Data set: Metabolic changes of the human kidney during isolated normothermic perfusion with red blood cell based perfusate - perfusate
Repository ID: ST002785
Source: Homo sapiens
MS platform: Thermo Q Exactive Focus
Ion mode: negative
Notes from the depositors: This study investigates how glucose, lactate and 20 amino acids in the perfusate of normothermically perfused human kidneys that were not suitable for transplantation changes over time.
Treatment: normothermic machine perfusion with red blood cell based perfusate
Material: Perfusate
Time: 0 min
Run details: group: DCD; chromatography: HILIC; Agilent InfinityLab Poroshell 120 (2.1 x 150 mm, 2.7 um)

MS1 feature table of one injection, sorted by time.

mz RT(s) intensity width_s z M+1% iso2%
204.904 18 1.9e5 2 - - -
200.851 18 1.9e5 2 - - -
300.979 18 1.8e5 1 - - -
300.776 18 1.7e5 2 - - -
697.481 18 1.6e5 1 - - -
198.905 18 1.5e5 1 - - -
177.055 18 1.4e5 2 - - -
202.903 18 1.4e5 2 - - -
200.903 18 1.2e5 2 - - -
319.096 18 1.2e5 1 - - -
203.904 18 1.2e5 2 - - -
261.838 18 1.2e5 1 - - -
200.858 18 1.1e5 2 - - -
191.071 18 1.1e5 2 - - -
337.905 18 1.1e5 1 - - -
206.906 18 1.1e5 2 - - -
259.819 18 1.0e5 1 - - -
211.076 18 9.9e4 2 - - -
109.422 18 9.9e4 1 - - -
245.081 18 9.4e4 2 - - -
228.066 18 9.3e4 1 - - -
181.014 18 9.3e4 1 - - -
264.968 18 9.3e4 2 - - -
215.072 18 9.0e4 2 - - -
260.818 18 8.9e4 1 - - -
193.050 18 8.8e4 2 - - -
166.014 18 8.7e4 2 - - -
262.818 18 8.6e4 1 - - -
181.087 18 8.2e4 1 - - -
235.097 18 8.2e4 2 - - -
161.060 18 8.1e4 2 - - -
175.076 18 7.8e4 2 - - -
362.743 18 7.2e4 1 - - -
221.082 18 7.2e4 3 - - -
231.103 18 7.1e4 2 - - -
196.912 18 7.0e4 1 - - -
219.102 18 6.8e4 2 - - -
462.668 18 6.6e4 2 - - -
395.712 18 6.6e4 2 - - -
199.097 18 6.5e4 2 - - -
321.076 18 4.8e4 2 - - -
409.107 18 4.3e4 2 - - -
297.243 18 3.9e4 4 - - -
163.912 19 2.7e5 2 - - -
256.846 19 2.6e5 7 1 28 -
156.894 19 2.6e5 2 - - -
311.168 19 2.6e5 2 1 16 -
381.112 19 2.4e5 1 - - -
616.553 19 2.4e5 1 - - -
325.183 19 2.3e5 2 1 16 -
164.895 19 2.1e5 2 - - -
238.835 19 2.1e5 3 - - -
338.760 19 2.1e5 5 1 38 -
600.551 19 2.0e5 1 1 60 -
213.851 19 1.9e5 2 - - -
156.944 19 1.8e5 4 - - -
149.060 19 1.8e5 2 - - -
438.686 19 1.8e5 3 1 40 -
617.554 19 1.7e5 1 1 37 -
219.175 19 1.6e5 12 1 18 -
258.864 19 1.5e5 3 - - -
138.019 19 1.5e5 4 - - -
334.745 19 1.5e5 3 1 26 45
338.837 19 1.4e5 3 - - -
165.055 19 1.4e5 2 - - -
312.790 19 1.3e5 2 - - -
339.199 19 1.2e5 3 - - -
179.071 19 1.2e5 2 - - -
201.055 19 1.2e5 1 - - -
259.864 19 1.2e5 2 - - -
161.108 19 1.2e5 72 - - -
199.076 19 1.1e5 2 - - -
297.153 19 1.1e5 2 - - -
238.815 19 1.0e5 3 - - -
187.051 19 9.8e4 14 - - -
201.122 19 9.8e4 10 - - -
179.035 19 9.6e4 2 - - -
504.940 19 9.2e4 2 - - -
198.931 19 9.1e4 3 - - -
255.066 19 9.0e4 1 - - -
412.715 19 8.9e4 2 - - -
241.087 19 8.9e4 2 - - -
167.071 19 8.7e4 2 - - -
614.559 19 8.6e4 1 - - -
538.611 19 8.1e4 2 1 57 -
174.015 19 8.0e4 2 - - -
145.050 19 7.7e4 3 - - -
597.556 19 7.7e4 2 - - -
317.851 19 7.6e4 2 - - -
250.063 19 7.2e4 2 - - -
177.092 19 7.0e4 2 - - -
297.781 19 6.9e4 2 - - -
193.087 19 6.8e4 2 - - -
638.535 19 6.6e4 2 - - -
239.059 19 6.5e4 1 - - -
197.856 19 6.3e4 2 - - -
209.082 19 6.2e4 2 - - -
228.205 19 6.2e4 6 - - -
191.107 19 6.2e4 3 - - -
187.097 19 6.0e4 3 - - -
